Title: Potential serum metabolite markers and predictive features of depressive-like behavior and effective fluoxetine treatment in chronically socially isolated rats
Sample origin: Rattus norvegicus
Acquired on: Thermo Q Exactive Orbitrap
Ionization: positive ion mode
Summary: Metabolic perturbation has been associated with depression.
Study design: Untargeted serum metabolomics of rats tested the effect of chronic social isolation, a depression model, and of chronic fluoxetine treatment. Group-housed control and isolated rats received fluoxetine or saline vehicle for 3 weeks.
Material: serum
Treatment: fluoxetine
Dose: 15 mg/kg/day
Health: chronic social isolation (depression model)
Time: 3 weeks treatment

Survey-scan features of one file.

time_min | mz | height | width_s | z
0.99 | 266.174 | 1.9e5 | 17 | -
0.99 | 195.101 | 1.9e5 | 20 | -
0.99 | 237.148 | 1.8e5 | 13 | -
0.99 | 331.190 | 1.8e5 | 13 | -
0.99 | 369.226 | 1.8e5 | 20 | -
0.99 | 251.185 | 1.6e5 | 20 | -
0.99 | 194.117 | 1.6e5 | 20 | -
0.99 | 302.195 | 1.6e5 | 23 | -
0.99 | 277.143 | 1.5e5 | 20 | -
0.99 | 217.158 | 1.5e5 | 20 | -
0.99 | 237.184 | 1.4e5 | 20 | -
0.99 | 209.117 | 1.4e5 | 23 | -
0.99 | 139.075 | 1.3e5 | 23 | -
0.99 | 614.482 | 1.0e5 | 23 | -
0.99 | 171.138 | 9.2e4 | 23 | -
0.99 | 328.320 | 7.9e4 | 20 | -
1.04 | 60.045 | 1.4e6 | 13 | -
1.04 | 300.201 | 1.2e6 | 13 | -
1.04 | 179.118 | 1.0e6 | 14 | -
1.04 | 61.040 | 1.0e6 | 13 | -
1.04 | 344.228 | 8.3e5 | 13 | -
1.04 | 84.057 | 8.3e5 | 34 | -
1.04 | 114.091 | 7.2e5 | 17 | -
1.04 | 106.065 | 6.8e5 | 13 | -
1.04 | 874.782 | 3.6e5 | 17 | 1
1.04 | 226.143 | 3.4e5 | 10 | -
1.04 | 84.081 | 3.3e5 | 49 | -
1.04 | 627.533 | 2.8e5 | 20 | -
1.04 | 212.128 | 2.6e5 | 10 | -
1.04 | 125.096 | 2.0e5 | 10 | -
1.04 | 67.042 | 1.7e5 | 31 | -
1.04 | 170.117 | 1.7e5 | 20 | -
1.04 | 101.071 | 1.6e5 | 23 | -
1.04 | 269.138 | 1.6e5 | 10 | -
1.04 | 128.107 | 1.4e5 | 20 | -
1.10 | 208.133 | 3.1e5 | 14 | -
1.10 | 461.398 | 2.5e5 | 20 | -
1.10 | 876.797 | 2.4e5 | 10 | -
1.10 | 222.149 | 1.9e5 | 10 | -
1.10 | 206.117 | 1.2e5 | 10 | -
1.10 | 83.065 | 9.8e4 | 30 | -
1.15 | 223.169 | 7.8e5 | 14 | -
1.15 | 240.078 | 7.1e5 | 14 | -
1.15 | 205.041 | 3.8e5 | 10 | -
1.15 | 167.118 | 3.1e5 | 10 | -
1.15 | 169.133 | 2.8e5 | 10 | -
1.15 | 216.159 | 2.1e5 | 14 | -
1.15 | 137.071 | 2.0e5 | 14 | -
1.15 | 225.049 | 1.2e5 | 20 | -
1.15 | 153.066 | 7.7e4 | 10 | -
1.15 | 110.096 | 3.0e4 | 14 | -
1.21 | 301.215 | 6.8e5 | 14 | -
1.21 | 386.135 | 3.8e5 | 17 | 1
1.21 | 150.091 | 1.4e5 | 17 | -
1.21 | 108.081 | 4.2e4 | 17 | -
1.27 | 183.101 | 5.9e5 | 14 | -
1.27 | 177.102 | 4.9e5 | 17 | -
1.27 | 151.086 | 2.5e5 | 14 | -
1.27 | 111.055 | 2.4e5 | 17 | -
1.27 | 205.097 | 1.1e5 | 14 | -
1.27 | 158.096 | 6.8e4 | 20 | -
1.27 | 100.039 | 4.0e4 | 52 | -
1.32 | 386.252 | 2.4e5 | 17 | -
1.32 | 228.159 | 1.3e5 | 17 | -
1.32 | 130.061 | 6.2e4 | 17 | -
1.38 | 240.159 | 1.3e6 | 17 | -
1.38 | 166.086 | 8.4e5 | 13 | -
1.38 | 252.159 | 6.5e5 | 19 | -
1.38 | 268.190 | 4.5e5 | 10 | -
1.38 | 200.128 | 4.4e5 | 13 | -
1.38 | 341.210 | 4.3e5 | 13 | -
1.38 | 323.200 | 3.9e5 | 13 | -
1.38 | 223.052 | 3.6e5 | 24 | -
1.38 | 270.169 | 3.1e5 | 17 | -
1.38 | 251.084 | 2.9e5 | 19 | -
1.38 | 120.081 | 2.6e5 | 16 | -
1.38 | 333.205 | 2.4e5 | 29 | -
1.38 | 161.071 | 2.2e5 | 13 | -
1.38 | 235.169 | 2.1e5 | 13 | -
1.38 | 282.169 | 1.7e5 | 19 | -
1.38 | 254.174 | 1.7e5 | 10 | -
1.38 | 154.086 | 1.6e5 | 23 | -
1.38 | 222.112 | 1.5e5 | 13 | -
1.38 | 242.138 | 1.4e5 | 13 | -
1.38 | 272.148 | 1.3e5 | 26 | -
1.38 | 267.170 | 1.2e5 | 17 | -
1.38 | 155.070 | 1.0e5 | 17 | -
1.38 | 226.107 | 9.2e4 | 26 | -
1.38 | 227.127 | 7.5e4 | 13 | -
1.38 | 238.062 | 6.0e4 | 24 | -
1.38 | 290.159 | 5.7e4 | 29 | -
1.38 | 304.175 | 4.2e4 | 33 | -
1.38 | 442.242 | 4.1e4 | 23 | -
1.38 | 255.158 | 3.9e4 | 19 | -
1.38 | 265.143 | 3.8e4 | 13 | -
1.43 | 140.107 | 8.2e5 | 13 | -
1.43 | 151.096 | 5.2e5 | 16 | -
1.43 | 184.096 | 4.1e5 | 16 | -
1.43 | 212.149 | 3.9e5 | 16 | -
1.43 | 168.123 | 3.2e5 | 13 | -
1.43 | 563.264 | 2.8e5 | 13 | -
1.43 | 198.112 | 2.0e5 | 23 | -
1.43 | 188.128 | 1.3e5 | 19 | -
1.43 | 251.185 | 1.1e5 | 23 | -
1.43 | 158.117 | 1.1e5 | 19 | -
1.43 | 109.065 | 9.5e4 | 16 | -
1.43 | 169.086 | 6.5e4 | 10 | -
1.43 | 131.089 | 2.0e4 | 17 | -
1.49 | 239.148 | 1.5e6 | 13 | -
1.49 | 146.980 | 7.9e5 | 69 | -
1.49 | 297.144 | 4.9e5 | 16 | -
1.49 | 226.143 | 2.4e5 | 19 | -
1.49 | 145.985 | 8.4e4 | 45 | -
1.54 | 158.081 | 1.5e6 | 13 | -
1.54 | 186.112 | 1.4e6 | 13 | -
1.54 | 60.045 | 1.1e6 | 32 | -
1.54 | 351.215 | 1.0e6 | 16 | -
1.54 | 281.058 | 1.0e6 | 16 | -
1.54 | 201.102 | 9.2e5 | 13 | -
1.54 | 89.071 | 8.8e5 | 9 | -
1.54 | 315.194 | 8.4e5 | 9 | -
1.54 | 202.086 | 7.4e5 | 13 | -
1.54 | 344.227 | 6.4e5 | 9 | -
1.54 | 244.154 | 5.4e5 | 26 | -
1.54 | 196.096 | 5.1e5 | 19 | -
1.54 | 274.164 | 4.3e5 | 19 | -
1.54 | 140.070 | 3.8e5 | 16 | -
1.54 | 160.096 | 3.8e5 | 19 | -
1.54 | 120.044 | 3.6e5 | 13 | -
1.54 | 212.128 | 3.4e5 | 19 | -
1.54 | 367.210 | 3.2e5 | 19 | -
1.54 | 211.107 | 2.7e5 | 13 | -
1.54 | 244.117 | 2.5e5 | 16 | -
1.54 | 152.070 | 2.4e5 | 19 | -
1.54 | 155.081 | 2.4e5 | 13 | -
1.54 | 144.102 | 2.3e5 | 13 | -
1.54 | 357.205 | 2.3e5 | 23 | -
1.54 | 261.123 | 2.3e5 | 13 | -
1.54 | 188.091 | 2.2e5 | 16 | -
1.54 | 125.096 | 2.2e5 | 13 | -
1.54 | 130.050 | 2.2e5 | 13 | -
1.54 | 143.081 | 2.2e5 | 9 | -
1.54 | 220.096 | 2.1e5 | 23 | -
1.54 | 136.075 | 2.1e5 | 23 | -
1.54 | 375.216 | 2.0e5 | 23 | -
1.54 | 339.195 | 2.0e5 | 9 | -
1.54 | 349.200 | 2.0e5 | 13 | -
1.54 | 125.071 | 1.9e5 | 19 | -
1.54 | 142.086 | 1.8e5 | 13 | -
1.54 | 181.097 | 1.7e5 | 19 | -
1.54 | 67.042 | 1.7e5 | 26 | -
1.54 | 167.081 | 1.7e5 | 13 | -
1.54 | 255.112 | 1.5e5 | 13 | -
1.54 | 144.080 | 1.5e5 | 16 | -
1.54 | 216.122 | 1.1e5 | 23 | -
1.54 | 214.107 | 1.1e5 | 29 | -
1.54 | 228.122 | 1.1e5 | 26 | -
1.54 | 100.112 | 9.9e4 | 16 | -
1.54 | 258.133 | 9.4e4 | 13 | -
1.54 | 286.164 | 9.2e4 | 23 | -
1.54 | 256.153 | 9.2e4 | 19 | -
1.54 | 151.111 | 9.1e4 | 26 | -
1.54 | 191.081 | 9.1e4 | 26 | -
1.54 | 426.247 | 8.7e4 | 19 | -
1.54 | 144.065 | 8.6e4 | 19 | -
1.54 | 369.226 | 8.2e4 | 23 | -
1.54 | 393.226 | 8.0e4 | 13 | -
1.54 | 190.107 | 7.8e4 | 13 | -
1.54 | 167.070 | 6.4e4 | 13 | -
1.54 | 288.180 | 6.0e4 | 19 | -
1.54 | 193.097 | 5.7e4 | 19 | -
1.54 | 150.055 | 5.7e4 | 16 | -
1.54 | 225.112 | 4.6e4 | 23 | -
1.54 | 389.194 | 4.6e4 | 16 | -
1.59 | 130.065 | 1.4e6 | 9 | -
1.59 | 118.086 | 8.9e5 | 94 | -
1.59 | 172.096 | 5.3e5 | 9 | -
1.59 | 90.055 | 5.1e5 | 68 | -
1.59 | 61.040 | 5.0e5 | 29 | -
1.59 | 169.097 | 5.0e5 | 13 | -
1.59 | 164.070 | 5.0e5 | 9 | -
1.59 | 83.057 | 4.2e5 | 26 | -
1.59 | 146.081 | 3.9e5 | 9 | -
1.59 | 213.123 | 3.8e5 | 13 | -
1.59 | 141.066 | 3.8e5 | 16 | -
1.59 | 208.133 | 3.6e5 | 9 | -
1.59 | 188.070 | 3.6e5 | 9 | -
1.59 | 301.117 | 3.4e5 | 13 | -
1.59 | 119.060 | 2.8e5 | 9 | -
1.59 | 112.075 | 2.6e5 | 13 | -
1.59 | 159.091 | 2.4e5 | 13 | -
1.59 | 170.081 | 2.4e5 | 13 | -
1.59 | 391.210 | 2.3e5 | 13 | -
1.59 | 110.060 | 2.1e5 | 13 | -
1.59 | 373.200 | 1.9e5 | 13 | -
1.59 | 128.070 | 1.9e5 | 19 | -
1.59 | 355.189 | 1.8e5 | 13 | -
1.59 | 148.075 | 1.5e5 | 13 | -
1.59 | 358.207 | 1.2e5 | 13 | -
1.59 | 132.080 | 1.1e5 | 16 | -
1.59 | 76.039 | 1.1e5 | 16 | -
1.59 | 182.081 | 8.4e4 | 22 | -
1.59 | 91.039 | 7.4e4 | 9 | -
1.59 | 384.346 | 4.0e4 | 46 | -
1.59 | 241.143 | 4.0e4 | 29 | -
1.59 | 241.099 | 3.7e4 | 29 | -
1.59 | 175.086 | 3.6e4 | 39 | -
1.64 | 219.112 | 1.5e6 | 9 | -
1.64 | 132.065 | 9.6e5 | 9 | -
1.64 | 388.253 | 7.2e5 | 13 | -
1.64 | 160.075 | 7.1e5 | 9 | -
1.64 | 79.021 | 6.3e5 | 16 | -
1.64 | 128.107 | 4.1e5 | 13 | -
1.64 | 104.070 | 2.8e5 | 13 | -
1.64 | 114.055 | 2.5e5 | 19 | -
1.64 | 189.094 | 2.3e5 | 9 | -
1.64 | 225.123 | 2.1e5 | 16 | -
1.64 | 96.044 | 1.2e5 | 16 | -
1.64 | 237.123 | 1.1e5 | 23 | -
1.64 | 404.263 | 8.5e4 | 19 | -
1.70 | 239.138 | 1.1e6 | 13 | -
1.70 | 134.096 | 2.6e5 | 16 | -
1.70 | 223.051 | 1.7e5 | 19 | -
1.70 | 151.086 | 1.5e5 | 19 | -
1.70 | 195.112 | 1.3e5 | 16 | -
1.70 | 299.138 | 9.9e4 | 19 | -
1.70 | 135.091 | 9.1e4 | 16 | -
1.70 | 124.100 | 2.8e4 | 16 | -
1.75 | 202.107 | 5.2e5 | 10 | -
1.75 | 432.279 | 3.9e5 | 16 | -
1.75 | 171.112 | 2.3e5 | 32 | -
1.75 | 412.214 | 1.9e5 | 13 | -
1.75 | 107.060 | 3.1e4 | 26 | -
1.75 | 141.113 | 3.0e4 | 42 | -
1.81 | 137.042 | 6.7e5 | 10 | -
1.81 | 114.091 | 6.4e5 | 13 | -
1.81 | 269.094 | 5.7e5 | 13 | -
1.81 | 178.089 | 5.2e5 | 13 | -
1.81 | 178.063 | 5.0e5 | 10 | -
1.81 | 205.133 | 4.5e5 | 10 | -
1.81 | 184.096 | 4.1e5 | 13 | -
1.81 | 135.055 | 3.8e5 | 10 | -
1.81 | 133.076 | 2.2e5 | 13 | -
1.81 | 116.107 | 8.5e4 | 75 | -
1.81 | 83.040 | 7.1e4 | 19 | -
1.86 | 245.149 | 5.8e5 | 13 | -
1.86 | 177.073 | 2.8e5 | 10 | -
1.86 | 468.225 | 2.0e5 | 13 | -
1.86 | 175.047 | 2.0e5 | 10 | -
1.86 | 255.064 | 1.9e5 | 13 | -
1.86 | 80.049 | 9.5e4 | 42 | -
1.86 | 182.117 | 8.7e4 | 19 | -
1.86 | 266.113 | 6.8e4 | 16 | -
1.86 | 207.149 | 5.3e4 | 16 | -
1.92 | 476.305 | 4.3e5 | 10 | -
1.92 | 243.101 | 3.6e5 | 13 | -
1.92 | 204.105 | 2.4e5 | 13 | -
1.92 | 501.350 | 2.0e5 | 13 | -
1.92 | 340.084 | 1.2e5 | 16 | -
1.92 | 118.122 | 6.4e4 | 19 | -
1.92 | 446.258 | 5.2e4 | 13 | -
1.97 | 475.334 | 9.5e5 | 16 | 1
1.97 | 127.050 | 7.0e5 | 10 | -
1.97 | 173.128 | 2.1e5 | 10 | -
1.97 | 210.148 | 1.2e5 | 23 | -
1.97 | 84.066 | 8.4e4 | 26 | -
2.02 | 104.107 | 1.2e6 | 29 | -
2.02 | 83.058 | 7.5e5 | 29 | -
2.02 | 125.107 | 6.3e5 | 13 | -
2.02 | 115.054 | 6.3e5 | 16 | 1
2.02 | 342.335 | 4.5e5 | 49 | 1
2.02 | 143.117 | 3.3e5 | 10 | -
2.02 | 156.102 | 2.7e5 | 13 | -
2.02 | 191.117 | 2.4e5 | 13 | -
2.02 | 72.162 | 2.3e5 | 13 | -
2.02 | 370.366 | 2.1e5 | 45 | -
2.02 | 224.059 | 2.0e5 | 32 | -
2.02 | 199.107 | 1.8e5 | 13 | -
2.02 | 168.047 | 1.7e5 | 13 | -
2.02 | 180.101 | 1.5e5 | 58 | -
2.02 | 155.081 | 1.4e5 | 22 | -
2.02 | 223.992 | 1.4e5 | 22 | -
2.02 | 70.065 | 1.3e5 | 62 | -
2.02 | 138.009 | 1.3e5 | 26 | -
2.02 | 390.335 | 1.2e5 | 19 | -
2.02 | 224.051 | 1.2e5 | 22 | -
2.02 | 85.067 | 9.7e4 | 26 | -
2.02 | 143.073 | 7.6e4 | 26 | -
2.02 | 542.842 | 7.2e4 | 29 | -
2.02 | 67.054 | 6.7e4 | 13 | -
2.02 | 189.042 | 4.6e4 | 22 | -
2.02 | 71.013 | 3.9e4 | 23 | -
2.08 | 221.110 | 1.4e6 | 13 | 1
2.08 | 128.062 | 8.7e5 | 29 | 1
2.08 | 151.031 | 8.4e5 | 29 | 1
2.08 | 248.083 | 7.1e5 | 22 | 1
2.08 | 141.010 | 6.8e5 | 22 | -
2.08 | 652.476 | 6.6e5 | 10 | -
2.08 | 164.073 | 6.3e5 | 13 | -
2.08 | 140.026 | 6.2e5 | 22 | -
2.08 | 129.069 | 6.2e5 | 29 | -
2.08 | 60.045 | 6.1e5 | 19 | -
2.08 | 138.994 | 5.6e5 | 29 | -
2.08 | 154.077 | 4.8e5 | 26 | -
2.08 | 643.427 | 4.7e5 | 13 | -
2.08 | 86.060 | 4.2e5 | 68 | -
2.08 | 118.065 | 3.8e5 | 26 | -
2.08 | 168.080 | 3.4e5 | 26 | -
2.08 | 98.060 | 3.4e5 | 126 | -
2.08 | 520.331 | 3.3e5 | 10 | -
2.08 | 166.049 | 3.3e5 | 22 | -
2.08 | 225.075 | 2.9e5 | 29 | -
2.08 | 177.046 | 2.9e5 | 29 | -
2.08 | 144.093 | 2.8e5 | 26 | -
2.08 | 172.088 | 2.3e5 | 29 | -
2.08 | 166.034 | 2.3e5 | 26 | -
2.08 | 84.044 | 2.2e5 | 110 | -
2.08 | 209.043 | 2.1e5 | 26 | -
2.08 | 130.077 | 2.1e5 | 29 | -
2.08 | 152.026 | 2.0e5 | 29 | -
2.08 | 140.991 | 1.9e5 | 29 | -
2.08 | 128.081 | 1.8e5 | 16 | -
2.08 | 182.036 | 1.7e5 | 26 | -
2.08 | 144.057 | 1.5e5 | 22 | -
2.08 | 170.096 | 1.4e5 | 29 | -
2.08 | 285.097 | 1.3e5 | 19 | -
2.08 | 101.037 | 7.3e4 | 32 | -
2.08 | 89.038 | 7.2e4 | 19 | -
2.08 | 149.014 | 6.5e4 | 22 | -
2.08 | 155.117 | 5.9e4 | 65 | -
2.08 | 115.050 | 5.9e4 | 22 | -
2.08 | 132.080 | 4.9e4 | 26 | -
2.08 | 83.049 | 4.9e4 | 58 | -
2.13 | 191.043 | 6.2e5 | 29 | 1
2.13 | 170.081 | 3.5e5 | 16 | -
2.13 | 67.042 | 3.0e5 | 49 | -
2.13 | 390.149 | 2.9e5 | 10 | -
2.13 | 167.073 | 2.3e5 | 19 | -
2.13 | 101.071 | 1.7e5 | 49 | -
2.13 | 125.020 | 1.6e5 | 19 | -
2.13 | 179.025 | 1.3e5 | 26 | -
2.13 | 542.823 | 7.5e4 | 32 | -
2.13 | 142.065 | 7.5e4 | 22 | -
2.13 | 156.080 | 7.3e4 | 26 | -
2.13 | 82.042 | 7.1e4 | 45 | -
2.13 | 141.069 | 6.7e4 | 35 | -
2.13 | 77.037 | 5.7e4 | 23 | -
2.13 | 106.052 | 4.6e4 | 98 | -
2.18 | 224.104 | 2.5e5 | 29 | -
2.18 | 219.174 | 2.0e5 | 19 | -
2.18 | 224.173 | 1.5e5 | 29 | -
2.18 | 224.127 | 1.4e5 | 26 | -
2.18 | 127.053 | 8.6e4 | 29 | -
2.18 | 223.996 | 7.7e4 | 23 | -
2.18 | 154.023 | 7.4e4 | 22 | -
2.18 | 106.065 | 5.8e4 | 26 | -
2.24 | 224.095 | 1.5e6 | 26 | -
2.24 | 208.070 | 1.5e6 | 26 | 1
2.24 | 224.092 | 1.4e6 | 26 | -
2.24 | 165.046 | 1.3e6 | 29 | -
2.24 | 534.144 | 8.3e5 | 13 | -
2.24 | 128.015 | 7.1e5 | 29 | -
2.24 | 115.054 | 5.3e5 | 13 | -
2.24 | 447.158 | 4.9e5 | 16 | 1
2.24 | 207.067 | 4.8e5 | 19 | -
2.24 | 224.101 | 3.7e5 | 39 | -
2.24 | 143.085 | 3.5e5 | 29 | -
2.24 | 153.027 | 3.2e5 | 26 | -
2.24 | 190.049 | 2.8e5 | 22 | -
2.24 | 143.007 | 2.6e5 | 22 | -
2.24 | 536.142 | 2.5e5 | 13 | -
2.24 | 116.062 | 2.3e5 | 19 | -
2.24 | 178.041 | 1.9e5 | 29 | -
2.24 | 207.070 | 1.8e5 | 13 | -
2.24 | 142.023 | 1.6e5 | 26 | -
2.24 | 179.054 | 1.5e5 | 26 | -
2.24 | 142.077 | 1.4e5 | 26 | -
2.24 | 181.068 | 1.4e5 | 22 | -
2.24 | 430.124 | 1.3e5 | 16 | -
2.24 | 66.034 | 1.2e5 | 68 | -
2.24 | 171.080 | 1.2e5 | 22 | -
2.24 | 114.010 | 1.1e5 | 23 | -
2.24 | 125.009 | 8.9e4 | 29 | -
2.24 | 226.042 | 7.4e4 | 19 | -
2.24 | 130.073 | 6.2e4 | 26 | -
2.24 | 63.022 | 6.2e4 | 26 | -
2.24 | 102.045 | 5.5e4 | 16 | -
2.24 | 132.055 | 5.1e4 | 94 | -
2.24 | 83.044 | 4.3e4 | 20 | -
2.29 | 225.081 | 1.2e6 | 26 | -
2.29 | 84.057 | 7.6e5 | 68 | -
2.29 | 227.078 | 4.5e5 | 26 | -
2.29 | 226.143 | 1.8e5 | 16 | -
2.29 | 564.357 | 1.8e5 | 13 | -
2.29 | 284.330 | 1.5e5 | 26 | -
2.29 | 366.335 | 1.4e5 | 55 | -
2.29 | 82.052 | 7.1e4 | 78 | -
2.29 | 137.014 | 6.8e4 | 29 | -
2.29 | 184.033 | 6.1e4 | 26 | -
2.34 | 74.096 | 4.0e5 | 39 | -
